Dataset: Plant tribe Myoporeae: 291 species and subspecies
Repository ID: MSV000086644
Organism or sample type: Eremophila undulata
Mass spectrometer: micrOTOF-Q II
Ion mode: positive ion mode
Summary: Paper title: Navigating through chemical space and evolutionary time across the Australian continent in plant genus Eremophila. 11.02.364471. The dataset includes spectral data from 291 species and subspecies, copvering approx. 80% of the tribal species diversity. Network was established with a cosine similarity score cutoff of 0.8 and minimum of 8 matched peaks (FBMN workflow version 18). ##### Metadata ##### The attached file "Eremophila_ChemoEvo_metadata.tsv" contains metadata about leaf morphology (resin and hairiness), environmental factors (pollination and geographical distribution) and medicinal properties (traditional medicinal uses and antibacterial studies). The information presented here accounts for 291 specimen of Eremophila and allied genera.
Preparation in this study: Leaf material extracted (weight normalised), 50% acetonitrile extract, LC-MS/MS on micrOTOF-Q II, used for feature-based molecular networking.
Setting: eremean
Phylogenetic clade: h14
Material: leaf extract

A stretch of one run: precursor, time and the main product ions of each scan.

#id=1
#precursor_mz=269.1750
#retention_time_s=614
81.069 | 21 / 83.062 | 20 / 123.075 | 18 / 168.078 | 21 / 171.078 | 68 / 173.093 | 30 / 184.093 | 17 / 185.099 | 30 /
199.108 | 40 / 199.139 | 34 / 213.130 | 100 / 214.133 | 32 / 227.139 | 46
//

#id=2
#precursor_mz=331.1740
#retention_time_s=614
161.095 | 6 / 171.080 | 7 / 189.093 | 8 / 199.079 | 5 / 199.113 | 10 / 203.071 | 8 / 213.129 | 17 / 225.090 | 7 /
225.125 | 5 / 227.143 | 8 / 231.100 | 10 / 255.138 | 6 / 269.191 | 100 / 270.197 | 18 / 273.143 | 9 / 295.171 | 12 /
316.054 | 14 / 329.171 | 11
//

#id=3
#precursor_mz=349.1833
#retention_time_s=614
159.084 | 11 / 161.095 | 25 / 171.081 | 20 / 175.075 | 14 / 185.096 | 11 / 189.090 | 23 / 199.111 | 11 / 203.082 | 15 /
205.086 | 31 / 213.129 | 28 / 239.112 | 12 / 257.121 | 15 / 267.178 | 13 / 269.191 | 100 / 270.192 | 28 / 273.144 | 11 /
295.170 | 23 / 313.179 | 21
//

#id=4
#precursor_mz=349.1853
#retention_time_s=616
161.096 | 20 / 173.097 | 15 / 189.091 | 23 / 201.126 | 12 / 203.070 | 15 / 203.097 | 12 / 205.086 | 18 / 213.130 | 31 /
217.086 | 14 / 227.141 | 14 / 239.105 | 16 / 257.184 | 12 / 267.180 | 11 / 269.188 | 100 / 270.196 | 31 / 285.183 | 11 /
295.169 | 23 / 313.180 | 17
//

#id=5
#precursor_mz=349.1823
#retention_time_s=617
161.097 | 19 / 171.081 | 12 / 175.071 | 9 / 185.092 | 9 / 187.114 | 9 / 189.090 | 24 / 203.070 | 25 / 205.087 | 20 /
211.118 | 10 / 213.127 | 25 / 239.110 | 11 / 257.121 | 12 / 268.184 | 9 / 269.190 | 100 / 270.189 | 23 / 273.146 | 13 /
295.176 | 12 / 313.177 | 9
//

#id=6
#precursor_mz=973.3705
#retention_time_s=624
163.041 | 11 / 325.091 | 36 / 326.093 | 7 / 438.766 | 3 / 471.169 | 4 / 485.253 | 47 / 486.257 | 11 / 501.252 | 4 /
503.265 | 100 / 504.268 | 32 / 505.276 | 4 / 631.307 | 4 / 632.318 | 4 / 632.377 | 4 / 647.279 | 4 / 649.326 | 5 /
665.355 | 3
//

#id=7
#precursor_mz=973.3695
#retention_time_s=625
163.040 | 17 / 309.098 | 8 / 325.091 | 41 / 326.094 | 7 / 485.252 | 77 / 486.255 | 18 / 487.261 | 5 / 503.266 | 100 /
504.267 | 40 / 505.280 | 5 / 631.307 | 7 / 649.314 | 4 / 809.328 | 3
//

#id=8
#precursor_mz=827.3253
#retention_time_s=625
97.035 | 5 / 163.036 | 19 / 307.085 | 6 / 325.092 | 33 / 485.253 | 100 / 486.253 | 33 / 503.262 | 32 / 504.269 | 7 /
632.237 | 5
//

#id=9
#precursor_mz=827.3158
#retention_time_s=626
163.042 | 17 / 325.099 | 23 / 326.100 | 6 / 485.252 | 100 / 486.246 | 30 / 487.327 | 4 / 503.258 | 26 / 504.260 | 10 /
511.224 | 5
//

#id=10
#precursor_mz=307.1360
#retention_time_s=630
81.071 | 13 / 95.084 | 15 / 147.080 | 13 / 157.070 | 13 / 159.081 | 17 / 171.083 | 47 / 185.093 | 27 / 189.054 | 31 /
191.070 | 33 / 198.103 | 14 / 199.109 | 15 / 203.072 | 15 / 215.068 | 83 / 227.148 | 51 / 245.115 | 16 / 253.124 | 22 /
271.132 | 100 / 289.145 | 34
//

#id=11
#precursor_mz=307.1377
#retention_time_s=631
81.069 | 20 / 147.080 | 14 / 159.085 | 16 / 161.095 | 14 / 171.080 | 38 / 185.096 | 34 / 189.054 | 21 / 191.072 | 30 /
199.114 | 16 / 201.128 | 12 / 203.076 | 23 / 215.071 | 81 / 227.142 | 66 / 229.085 | 27 / 253.121 | 15 / 271.131 | 100 /
272.138 | 26 / 289.143 | 32
//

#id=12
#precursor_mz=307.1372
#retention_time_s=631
81.069 | 23 / 159.081 | 29 / 171.079 | 58 / 185.097 | 29 / 189.054 | 34 / 191.069 | 49 / 199.112 | 22 / 201.129 | 22 /
203.069 | 28 / 205.086 | 19 / 215.071 | 96 / 216.076 | 23 / 227.143 | 74 / 229.091 | 25 / 253.123 | 24 / 271.136 | 100 /
272.132 | 36 / 289.146 | 47
//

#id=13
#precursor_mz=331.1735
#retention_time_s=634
67.055 | 58 / 79.053 | 48 / 107.086 | 100 / 147.080 | 18 / 159.080 | 26 / 161.096 | 54 / 175.080 | 23 / 187.079 | 18 /
189.091 | 70 / 201.121 | 31 / 203.105 | 30 / 207.103 | 30 / 215.140 | 33 / 231.101 | 45 / 245.120 | 35 / 257.115 | 17 /
271.212 | 19 / 315.195 | 19
//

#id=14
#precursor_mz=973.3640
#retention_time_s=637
147.064 | 4 / 163.039 | 14 / 309.113 | 6 / 325.096 | 43 / 326.094 | 8 / 467.238 | 4 / 471.153 | 6 / 485.137 | 3 /
485.257 | 69 / 486.257 | 23 / 503.265 | 100 / 504.266 | 36 / 505.266 | 6 / 509.228 | 5 / 631.299 | 5 / 647.281 | 5 /
649.291 | 7 / 665.291 | 3
//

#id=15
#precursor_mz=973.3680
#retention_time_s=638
163.037 | 23 / 309.098 | 6 / 325.094 | 53 / 326.101 | 8 / 467.244 | 9 / 485.252 | 96 / 486.265 | 26 / 487.261 | 3 /
503.262 | 100 / 504.275 | 38 / 505.270 | 6 / 509.254 | 3 / 545.285 | 4 / 568.201 | 4 / 631.313 | 6 / 647.270 | 4 /
649.354 | 12 / 650.336 | 6
//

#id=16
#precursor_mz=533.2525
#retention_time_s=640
153.052 | 4 / 163.039 | 4 / 181.050 | 12 / 183.065 | 5 / 203.069 | 18 / 207.067 | 7 / 217.081 | 6 / 221.081 | 100 /
222.083 | 12 / 223.102 | 4 / 259.129 | 5 / 315.194 | 23 / 316.078 | 4 / 316.203 | 11 / 333.207 | 62 / 334.206 | 12 /
351.222 | 13 / 515.240 | 7
//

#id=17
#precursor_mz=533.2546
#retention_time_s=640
137.068 | 4 / 181.050 | 15 / 189.057 | 6 / 203.071 | 21 / 207.067 | 12 / 221.081 | 100 / 222.087 | 11 / 235.094 | 6 /
259.148 | 5 / 277.144 | 5 / 277.197 | 4 / 315.197 | 24 / 316.209 | 9 / 333.206 | 79 / 334.210 | 32 / 351.214 | 9 /
403.139 | 6 / 515.270 | 4
//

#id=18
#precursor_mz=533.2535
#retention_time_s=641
137.059 | 4 / 147.042 | 4 / 165.053 | 4 / 181.050 | 12 / 183.062 | 4 / 203.069 | 19 / 207.065 | 9 / 221.082 | 100 /
222.088 | 11 / 235.097 | 7 / 277.135 | 4 / 287.206 | 4 / 315.193 | 28 / 316.199 | 10 / 333.206 | 76 / 334.209 | 14 /
351.214 | 6 / 351.288 | 4
//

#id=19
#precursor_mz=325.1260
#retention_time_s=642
145.029 | 9 / 163.036 | 18 / 211.071 | 23 / 212.077 | 11 / 228.071 | 14 / 240.079 | 100 / 241.081 | 33 / 242.087 | 9 /
297.139 | 22 / 298.152 | 15
//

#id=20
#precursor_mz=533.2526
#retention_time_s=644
163.041 | 7 / 165.052 | 7 / 181.053 | 18 / 183.066 | 6 / 203.074 | 12 / 207.065 | 13 / 221.082 | 100 / 222.087 | 13 /
223.088 | 6 / 235.100 | 14 / 259.137 | 5 / 315.195 | 32 / 316.212 | 9 / 333.205 | 94 / 334.209 | 16 / 351.218 | 8 /
352.266 | 7 / 403.145 | 6
//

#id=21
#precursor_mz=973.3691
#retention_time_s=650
311.076 | 5 / 325.103 | 7 / 493.225 | 94 / 494.225 | 35 / 495.233 | 8 / 503.251 | 5 / 511.237 | 100 / 512.238 | 33 /
512.385 | 5 / 639.346 | 5 / 655.294 | 12 / 656.295 | 8 / 657.290 | 40 / 657.389 | 13 / 658.288 | 12 / 673.290 | 17 /
674.274 | 8 / 819.332 | 7
//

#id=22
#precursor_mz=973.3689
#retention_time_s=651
325.083 | 5 / 485.248 | 14 / 493.225 | 100 / 494.229 | 25 / 495.216 | 9 / 511.236 | 95 / 512.237 | 25 / 513.205 | 10 /
655.285 | 15 / 657.284 | 54 / 657.368 | 22 / 658.303 | 17 / 659.293 | 5 / 673.289 | 20 / 674.304 | 9 / 675.303 | 5 /
819.364 | 6 / 820.320 | 5
//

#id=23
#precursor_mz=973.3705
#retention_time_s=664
163.041 | 11 / 309.091 | 4 / 325.092 | 33 / 326.092 | 5 / 485.253 | 100 / 486.257 | 26 / 487.267 | 5 / 503.263 | 6 /
511.232 | 4 / 631.305 | 11 / 632.327 | 4 / 647.284 | 5 / 809.336 | 3
//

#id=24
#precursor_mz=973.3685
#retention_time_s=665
163.039 | 8 / 309.096 | 3 / 325.092 | 34 / 326.093 | 6 / 471.155 | 5 / 485.253 | 100 / 486.258 | 25 / 487.262 | 4 /
503.258 | 5 / 631.306 | 12 / 647.293 | 3
//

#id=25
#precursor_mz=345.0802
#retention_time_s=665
81.084 | 4 / 163.029 | 4 / 221.087 | 3 / 284.064 | 4 / 311.158 | 3 / 312.058 | 8 / 329.065 | 3 / 330.072 | 100 /
330.197 | 3 / 331.075 | 22 / 332.083 | 4
//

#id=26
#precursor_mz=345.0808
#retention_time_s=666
284.070 | 4 / 312.064 | 11 / 313.063 | 4 / 329.077 | 3 / 330.074 | 100 / 331.075 | 19 / 332.077 | 4
//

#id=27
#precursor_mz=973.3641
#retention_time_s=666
163.041 | 11 / 309.097 | 4 / 325.091 | 33 / 326.107 | 6 / 485.252 | 100 / 486.258 | 38 / 487.259 | 4 / 503.263 | 7 /
511.231 | 3 / 631.310 | 14 / 632.313 | 6 / 647.284 | 6 / 809.338 | 3 / 810.350 | 3
//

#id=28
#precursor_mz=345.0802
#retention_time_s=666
284.068 | 6 / 312.062 | 15 / 313.064 | 3 / 330.074 | 100 / 331.076 | 15
//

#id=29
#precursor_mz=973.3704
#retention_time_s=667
163.039 | 11 / 309.093 | 4 / 325.091 | 23 / 326.096 | 5 / 485.254 | 100 / 486.258 | 24 / 487.262 | 4 / 493.216 | 4 /
503.268 | 4 / 511.235 | 4 / 631.305 | 9 / 632.313 | 3 / 648.333 | 3
//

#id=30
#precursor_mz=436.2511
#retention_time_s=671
69.032 | 6 / 86.060 | 100 / 87.044 | 19 / 104.072 | 43 / 163.038 | 5 / 181.050 | 8 / 203.069 | 33 / 207.062 | 13 /
217.077 | 6 / 221.083 | 83 / 222.088 | 12 / 235.097 | 8 / 259.159 | 5 / 315.201 | 22 / 333.209 | 21 / 334.196 | 5 /
334.236 | 7 / 418.256 | 16
//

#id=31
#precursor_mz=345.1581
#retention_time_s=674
205.092 | 9 / 239.099 | 6 / 245.082 | 12 / 246.085 | 9 / 247.095 | 6 / 257.123 | 6 / 259.095 | 21 / 269.115 | 9 /
271.135 | 9 / 285.110 | 6 / 309.135 | 7 / 311.166 | 8 / 312.059 | 27 / 327.158 | 10 / 329.066 | 6 / 330.074 | 100 /
331.076 | 25 / 332.077 | 6
//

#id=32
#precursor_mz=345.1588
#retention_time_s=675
81.069 | 9 / 107.084 | 7 / 211.109 | 5 / 217.083 | 6 / 221.075 | 6 / 239.102 | 5 / 245.080 | 15 / 247.092 | 6 /
257.122 | 9 / 259.097 | 14 / 269.118 | 7 / 271.137 | 8 / 284.070 | 11 / 312.067 | 15 / 313.059 | 6 / 327.155 | 18 /
330.074 | 100 / 331.076 | 21
//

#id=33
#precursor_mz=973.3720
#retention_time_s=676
325.091 | 7 / 359.116 | 10 / 485.252 | 10 / 493.222 | 100 / 494.225 | 29 / 495.226 | 5 / 511.235 | 74 / 512.230 | 32 /
513.237 | 7 / 603.257 | 8 / 655.274 | 5 / 656.281 | 5 / 657.297 | 49 / 658.293 | 24 / 673.285 | 13 / 674.276 | 8 /
675.292 | 4 / 819.330 | 5
//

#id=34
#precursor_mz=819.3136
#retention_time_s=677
399.092 | 4 / 493.220 | 100 / 494.222 | 36 / 511.235 | 21 / 512.233 | 9 / 531.136 | 4 / 603.295 | 4 / 657.284 | 14 /
658.269 | 7 / 659.316 | 7 / 793.896 | 5
//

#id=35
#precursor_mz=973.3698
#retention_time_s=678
163.043 | 4 / 325.087 | 7 / 485.253 | 6 / 493.220 | 100 / 494.225 | 30 / 495.233 | 5 / 511.233 | 100 / 512.234 | 28 /
513.232 | 7 / 621.265 | 4 / 655.274 | 8 / 656.274 | 5 / 657.288 | 46 / 658.300 | 23 / 673.285 | 17 / 674.276 | 8 /
819.339 | 4 / 819.396 | 5
//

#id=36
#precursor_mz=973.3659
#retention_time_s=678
111.045 | 4 / 325.094 | 5 / 485.264 | 6 / 493.223 | 100 / 494.229 | 31 / 495.233 | 5 / 511.235 | 90 / 512.240 | 29 /
513.252 | 6 / 639.277 | 4 / 655.270 | 10 / 656.251 | 4 / 657.295 | 38 / 658.305 | 18 / 673.281 | 25 / 674.291 | 9 /
819.335 | 6 / 820.387 | 4
//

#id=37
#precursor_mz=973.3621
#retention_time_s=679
325.091 | 6 / 485.253 | 7 / 486.260 | 5 / 493.224 | 100 / 494.223 | 35 / 495.219 | 5 / 495.299 | 4 / 511.235 | 95 /
512.241 | 32 / 513.240 | 9 / 655.275 | 13 / 656.281 | 7 / 657.291 | 43 / 658.288 | 18 / 659.307 | 7 / 673.289 | 18 /
674.285 | 9 / 819.342 | 4
//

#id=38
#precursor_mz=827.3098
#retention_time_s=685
163.043 | 12 / 325.093 | 22 / 467.275 | 8 / 468.238 | 5 / 485.257 | 100 / 486.255 | 34 / 487.256 | 8 / 487.331 | 6 /
647.287 | 5
//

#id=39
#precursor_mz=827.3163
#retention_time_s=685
163.040 | 15 / 325.096 | 29 / 325.218 | 5 / 326.098 | 10 / 374.419 | 4 / 467.240 | 8 / 468.249 | 5 / 485.254 | 100 /
486.257 | 29 / 487.263 | 5
//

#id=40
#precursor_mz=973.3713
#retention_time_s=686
163.040 | 10 / 309.097 | 3 / 325.092 | 30 / 326.096 | 4 / 485.254 | 100 / 486.257 | 27 / 487.262 | 3 / 503.262 | 4 /
631.314 | 9 / 632.311 | 4 / 647.286 | 3
//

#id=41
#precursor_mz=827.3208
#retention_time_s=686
163.038 | 21 / 164.038 | 4 / 325.088 | 30 / 326.088 | 4 / 467.245 | 10 / 468.227 | 4 / 469.232 | 5 / 485.250 | 100 /
486.269 | 25 / 487.259 | 5 / 493.218 | 4 / 555.114 | 4 / 588.503 | 4 / 596.735 | 3
//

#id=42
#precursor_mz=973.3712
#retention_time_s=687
163.040 | 9 / 309.097 | 3 / 325.092 | 29 / 326.095 | 5 / 485.253 | 100 / 486.257 | 26 / 487.257 | 5 / 503.263 | 4 /
631.310 | 11 / 632.314 | 4 / 647.285 | 4
//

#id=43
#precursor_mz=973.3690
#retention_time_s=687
163.039 | 10 / 325.093 | 26 / 326.097 | 4 / 485.253 | 100 / 486.257 | 26 / 487.250 | 4 / 503.259 | 5 / 631.307 | 11 /
632.312 | 4
//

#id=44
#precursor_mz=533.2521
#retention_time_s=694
104.106 | 6 / 163.084 | 8 / 165.050 | 13 / 181.055 | 14 / 203.072 | 18 / 207.066 | 8 / 221.081 | 100 / 222.091 | 13 /
235.097 | 7 / 247.158 | 6 / 252.143 | 6 / 315.196 | 32 / 316.197 | 7 / 333.204 | 52 / 333.282 | 8 / 334.206 | 21 /
351.215 | 21 / 387.185 | 6
//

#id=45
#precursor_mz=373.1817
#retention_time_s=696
83.012 | 9 / 93.067 | 7 / 157.067 | 9 / 171.080 | 17 / 191.069 | 7 / 213.127 | 8 / 231.064 | 15 / 239.108 | 51 /
244.111 | 10 / 245.041 | 30 / 245.131 | 7 / 257.117 | 100 / 258.121 | 26 / 295.094 | 10 / 299.129 | 58 / 299.172 | 22 /
300.128 | 16 / 341.129 | 8
//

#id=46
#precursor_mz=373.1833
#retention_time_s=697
171.081 | 14 / 205.086 | 9 / 213.130 | 12 / 217.083 | 6 / 231.059 | 11 / 231.122 | 8 / 239.105 | 53 / 240.118 | 9 /
243.102 | 8 / 245.053 | 23 / 257.118 | 100 / 258.118 | 13 / 277.160 | 7 / 295.187 | 12 / 299.128 | 44 / 300.128 | 9 /
313.252 | 6 / 322.079 | 6
//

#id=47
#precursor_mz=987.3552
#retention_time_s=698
163.037 | 16 / 309.103 | 8 / 325.091 | 47 / 326.089 | 12 / 481.233 | 9 / 485.256 | 11 / 499.232 | 100 / 500.231 | 22 /
501.247 | 11 / 503.246 | 7 / 507.238 | 7 / 517.241 | 32 / 517.341 | 7 / 518.236 | 16 / 662.301 | 8 / 663.283 | 8 /
671.281 | 6 / 841.278 | 8
//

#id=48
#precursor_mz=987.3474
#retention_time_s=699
163.043 | 22 / 325.092 | 52 / 326.096 | 8 / 463.217 | 5 / 471.140 | 7 / 481.216 | 10 / 482.219 | 7 / 485.248 | 10 /
499.236 | 100 / 500.229 | 39 / 500.287 | 20 / 501.238 | 11 / 507.260 | 5 / 517.246 | 46 / 518.250 | 29 / 662.304 | 6 /
663.300 | 9 / 824.302 | 6
//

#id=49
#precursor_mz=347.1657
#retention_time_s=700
69.069 | 24 / 70.072 | 4 / 107.085 | 6 / 109.098 | 5 / 111.118 | 7 / 117.067 | 11 / 119.082 | 8 / 145.066 | 25 /
173.059 | 31 / 191.074 | 6 / 201.088 | 4 / 205.084 | 8 / 219.066 | 100 / 220.072 | 12 / 221.111 | 6 / 237.081 | 15 /
283.174 | 4 / 311.208 | 8
//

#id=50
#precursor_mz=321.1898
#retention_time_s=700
69.069 | 12 / 70.074 | 7 / 95.087 | 10 / 139.035 | 6 / 153.053 | 27 / 175.072 | 23 / 177.074 | 7 / 179.071 | 35 /
191.066 | 14 / 191.108 | 8 / 193.086 | 100 / 194.092 | 15 / 205.116 | 7 / 207.101 | 20 / 215.160 | 7 / 221.123 | 6 /
233.118 | 10 / 247.138 | 11
//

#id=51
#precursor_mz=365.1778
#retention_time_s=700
69.069 | 24 / 109.103 | 12 / 173.067 | 15 / 175.075 | 16 / 179.069 | 20 / 191.070 | 15 / 193.085 | 100 / 203.101 | 11 /
205.100 | 10 / 207.101 | 15 / 219.065 | 14 / 219.106 | 19 / 221.116 | 15 / 233.147 | 13 / 247.133 | 19 / 263.091 | 12 /
283.175 | 13 / 301.178 | 10
//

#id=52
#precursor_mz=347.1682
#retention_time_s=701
69.070 | 38 / 105.069 | 4 / 111.121 | 5 / 117.069 | 10 / 145.065 | 37 / 163.075 | 4 / 173.058 | 38 / 174.067 | 9 /
175.072 | 5 / 191.072 | 9 / 193.084 | 5 / 201.058 | 7 / 203.077 | 4 / 219.066 | 100 / 220.067 | 15 / 237.077 | 25 /
273.185 | 5 / 283.165 | 6
//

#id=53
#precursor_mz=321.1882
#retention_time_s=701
69.069 | 15 / 95.088 | 5 / 139.039 | 9 / 147.080 | 6 / 153.055 | 23 / 167.068 | 6 / 173.059 | 6 / 175.073 | 14 /
175.108 | 5 / 179.071 | 44 / 180.073 | 6 / 191.071 | 12 / 193.086 | 100 / 194.091 | 16 / 207.102 | 20 / 233.122 | 13 /
247.131 | 19 / 248.137 | 7
//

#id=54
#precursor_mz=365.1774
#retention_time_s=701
69.069 | 63 / 109.102 | 14 / 139.043 | 9 / 153.051 | 9 / 173.060 | 12 / 175.075 | 15 / 179.073 | 31 / 191.074 | 21 /
193.084 | 100 / 194.090 | 14 / 207.100 | 10 / 219.067 | 23 / 219.100 | 17 / 229.118 | 9 / 233.114 | 13 / 247.137 | 32 /
301.182 | 13 / 311.159 | 10
//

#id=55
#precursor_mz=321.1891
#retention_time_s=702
69.071 | 13 / 133.063 | 6 / 139.038 | 15 / 153.056 | 24 / 161.060 | 11 / 173.055 | 9 / 175.076 | 14 / 179.071 | 51 /
180.075 | 7 / 191.071 | 13 / 193.086 | 100 / 194.091 | 17 / 207.101 | 21 / 219.099 | 10 / 221.118 | 7 / 233.118 | 11 /
247.132 | 12 / 303.197 | 8
//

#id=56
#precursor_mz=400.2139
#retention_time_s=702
69.069 | 26 / 109.098 | 13 / 153.055 | 12 / 175.077 | 28 / 179.072 | 14 / 191.075 | 8 / 193.085 | 100 / 194.091 | 16 /
207.104 | 9 / 219.063 | 16 / 237.076 | 8 / 247.134 | 11 / 263.106 | 9 / 273.181 | 12 / 283.163 | 11 / 301.178 | 8 /
303.204 | 13 / 347.176 | 9
//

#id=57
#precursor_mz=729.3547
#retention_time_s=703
153.057 | 6 / 193.086 | 27 / 237.069 | 6 / 247.131 | 11 / 283.173 | 7 / 301.174 | 10 / 303.197 | 16 / 319.191 | 11 /
320.197 | 14 / 321.207 | 100 / 322.208 | 14 / 329.175 | 12 / 337.208 | 10 / 347.187 | 43 / 348.185 | 9 / 365.196 | 54 /
366.196 | 13 / 685.390 | 7
//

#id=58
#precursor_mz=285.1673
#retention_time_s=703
161.095 | 24 / 173.099 | 51 / 174.092 | 22 / 175.111 | 100 / 185.096 | 62 / 186.102 | 23 / 196.093 | 22 / 199.111 | 34 /
201.124 | 26 / 211.114 | 52 / 225.126 | 36 / 227.143 | 45 / 241.157 | 74 / 242.058 | 36 / 242.161 | 22 / 267.176 | 38 /
270.048 | 91 / 271.055 | 22
//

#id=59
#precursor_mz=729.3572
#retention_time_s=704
111.116 | 4 / 153.060 | 6 / 193.087 | 17 / 237.080 | 5 / 247.135 | 7 / 273.181 | 7 / 301.179 | 8 / 303.190 | 14 /
319.188 | 11 / 320.204 | 5 / 321.206 | 100 / 322.210 | 16 / 329.173 | 10 / 337.199 | 9 / 347.186 | 41 / 348.183 | 10 /
365.195 | 34 / 366.197 | 7
//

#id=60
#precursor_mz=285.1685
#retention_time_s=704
71.050 | 26 / 173.097 | 59 / 173.136 | 17 / 175.110 | 68 / 181.100 | 16 / 185.097 | 100 / 199.113 | 23 / 201.125 | 35 /
211.117 | 28 / 212.122 | 23 / 225.132 | 35 / 227.140 | 42 / 241.157 | 68 / 242.059 | 33 / 242.163 | 23 / 243.172 | 20 /
267.174 | 67 / 270.053 | 68
//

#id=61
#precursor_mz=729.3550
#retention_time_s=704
153.053 | 7 / 191.066 | 5 / 193.087 | 21 / 237.081 | 6 / 285.186 | 9 / 301.182 | 8 / 303.197 | 14 / 304.198 | 5 /
319.189 | 11 / 320.196 | 6 / 321.206 | 100 / 322.207 | 29 / 329.177 | 5 / 337.208 | 7 / 347.185 | 42 / 348.187 | 8 /
365.199 | 41 / 366.201 | 12
//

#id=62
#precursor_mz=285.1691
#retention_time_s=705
71.048 | 42 / 145.096 | 29 / 161.097 | 28 / 171.081 | 42 / 173.097 | 66 / 175.113 | 92 / 176.114 | 25 / 185.098 | 100 /
187.113 | 25 / 199.108 | 39 / 211.115 | 64 / 212.114 | 29 / 225.129 | 57 / 227.147 | 64 / 241.162 | 78 / 242.058 | 43 /
267.175 | 36 / 270.054 | 91
//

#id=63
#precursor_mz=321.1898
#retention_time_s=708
69.070 | 11 / 81.069 | 4 / 139.037 | 9 / 153.054 | 23 / 161.059 | 8 / 173.061 | 4 / 175.074 | 11 / 179.070 | 45 /
180.073 | 6 / 191.070 | 12 / 193.087 | 100 / 194.088 | 12 / 205.087 | 5 / 207.101 | 20 / 219.100 | 6 / 233.116 | 10 /
247.134 | 9 / 303.201 | 6
//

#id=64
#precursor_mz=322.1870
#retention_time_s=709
69.069 | 11 / 139.038 | 11 / 153.056 | 19 / 161.057 | 8 / 173.058 | 6 / 175.074 | 15 / 177.059 | 5 / 179.070 | 44 /
180.074 | 5 / 191.070 | 15 / 193.085 | 100 / 194.090 | 13 / 205.086 | 8 / 207.099 | 14 / 208.105 | 5 / 219.104 | 6 /
233.121 | 10 / 247.129 | 9
//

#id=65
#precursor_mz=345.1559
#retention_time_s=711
69.070 | 22 / 93.069 | 4 / 111.113 | 4 / 117.070 | 5 / 145.065 | 29 / 173.061 | 22 / 174.064 | 4 / 175.076 | 4 /
191.072 | 7 / 201.051 | 4 / 217.084 | 4 / 219.065 | 100 / 220.069 | 8 / 237.074 | 14
//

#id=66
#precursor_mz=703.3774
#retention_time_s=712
153.059 | 3 / 193.083 | 10 / 233.119 | 4 / 303.196 | 5 / 321.206 | 100 / 322.210 | 20 / 337.192 | 4 / 339.216 | 98 /
340.215 | 21 / 340.301 | 4 / 341.230 | 5 / 347.192 | 7 / 348.185 | 6 / 365.198 | 12 / 366.191 | 3
//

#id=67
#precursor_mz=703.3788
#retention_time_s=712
177.165 | 4 / 193.089 | 9 / 233.120 | 4 / 303.196 | 5 / 321.205 | 100 / 322.212 | 19 / 323.207 | 5 / 339.216 | 100 /
340.219 | 23 / 340.269 | 8 / 347.186 | 14 / 348.190 | 5 / 365.200 | 12 / 366.203 | 6
//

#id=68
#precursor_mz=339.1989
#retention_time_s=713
69.070 | 89 / 81.070 | 37 / 105.071 | 45 / 107.086 | 54 / 109.101 | 48 / 119.086 | 68 / 121.100 | 39 / 145.101 | 41 /
149.058 | 43 / 151.075 | 65 / 159.118 | 59 / 163.078 | 51 / 177.091 | 51 / 205.122 | 88 / 215.183 | 100 / 219.139 | 42 /
261.186 | 59 / 279.194 | 44
//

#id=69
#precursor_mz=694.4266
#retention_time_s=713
321.206 | 6 / 339.217 | 100 / 340.220 | 27 / 356.245 | 38 / 357.240 | 9
//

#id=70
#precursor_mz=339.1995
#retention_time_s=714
69.070 | 65 / 105.070 | 53 / 107.084 | 75 / 109.102 | 47 / 119.086 | 96 / 121.065 | 46 / 133.100 | 43 / 147.116 | 45 /
149.060 | 47 / 151.077 | 59 / 159.119 | 55 / 163.076 | 66 / 177.093 | 52 / 205.122 | 89 / 215.180 | 89 / 219.138 | 47 /
261.185 | 100 / 279.195 | 63
//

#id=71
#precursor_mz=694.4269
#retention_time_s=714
321.207 | 3 / 339.217 | 100 / 340.221 | 17 / 341.222 | 4 / 356.241 | 27 / 357.249 | 6
//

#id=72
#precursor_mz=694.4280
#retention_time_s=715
321.203 | 6 / 339.217 | 100 / 340.219 | 19 / 356.241 | 24 / 357.246 | 7
//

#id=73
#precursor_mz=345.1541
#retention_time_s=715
69.070 | 33 / 81.071 | 7 / 83.050 | 7 / 93.071 | 19 / 117.071 | 8 / 121.065 | 10 / 145.064 | 23 / 159.083 | 7 /
173.061 | 31 / 175.077 | 7 / 189.090 | 10 / 191.073 | 10 / 201.053 | 7 / 205.087 | 16 / 207.104 | 20 / 219.066 | 100 /
237.076 | 19 / 245.117 | 9
//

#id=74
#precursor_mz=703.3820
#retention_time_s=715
193.087 | 4 / 303.191 | 7 / 321.205 | 84 / 322.214 | 13 / 323.232 | 3 / 339.217 | 100 / 340.224 | 19 / 341.215 | 3 /
347.188 | 9 / 365.192 | 7 / 366.211 | 3 / 367.145 | 3
//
